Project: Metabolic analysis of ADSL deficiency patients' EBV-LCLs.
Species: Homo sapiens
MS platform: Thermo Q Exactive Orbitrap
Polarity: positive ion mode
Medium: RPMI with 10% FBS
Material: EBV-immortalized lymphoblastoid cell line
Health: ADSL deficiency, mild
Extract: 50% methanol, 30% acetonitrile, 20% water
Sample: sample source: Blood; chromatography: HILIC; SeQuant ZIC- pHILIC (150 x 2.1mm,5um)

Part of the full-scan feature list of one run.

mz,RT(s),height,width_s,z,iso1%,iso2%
768.537,84,2.8e7,10,1,48,11
476.323,84,3.7e6,24,-,-,-
421.317,84,2.7e6,19,-,-,-
705.526,84,2.5e6,15,-,-,-
98.320,84,1.8e6,14,-,-,-
409.281,84,1.6e6,10,-,-,-
393.072,84,1.4e6,11,-,-,-
752.515,84,1.4e6,11,1,30,-
449.349,84,1.1e6,33,-,-,-
398.240,84,1.1e6,19,-,-,-
693.561,84,1.0e6,12,-,-,-
479.323,84,9.9e5,38,1,40,-
393.508,84,9.3e5,11,-,-,-
393.495,84,9.3e5,14,-,-,-
414.284,85,1.3e6,14,-,-,-
393.335,87,1.0e6,7,-,-,-
83.060,88,6.3e6,16,-,-,-
282.279,88,5.9e6,46,1,26,-
404.207,88,1.3e6,12,1,27,-
296.258,88,1.3e6,12,-,-,-
338.342,88,9.7e5,49,-,-,-
387.180,88,8.8e5,9,-,-,-
335.106,89,8.2e6,6,1,19,3
160.043,89,3.2e6,6,-,-,-
228.196,89,2.4e6,10,1,12,-
352.132,89,1.7e6,6,1,14,-
280.263,89,1.4e6,15,-,-,-
176.071,89,1.1e6,6,-,-,-
477.327,89,1.0e6,20,-,-,-
357.088,89,9.4e5,6,-,-,-
524.371,90,1.2e6,14,1,53,-
520.332,90,1.0e6,10,-,-,-
325.248,90,1.0e6,8,-,-,-
226.180,92,1.5e6,9,-,-,-
200.164,92,1.4e6,10,-,-,-
522.356,92,1.3e6,13,1,33,-
476.306,92,1.2e6,9,-,-,-
496.340,93,2.6e6,11,1,21,-
244.191,93,2.0e6,9,-,-,-
311.233,93,1.2e6,9,-,-,-
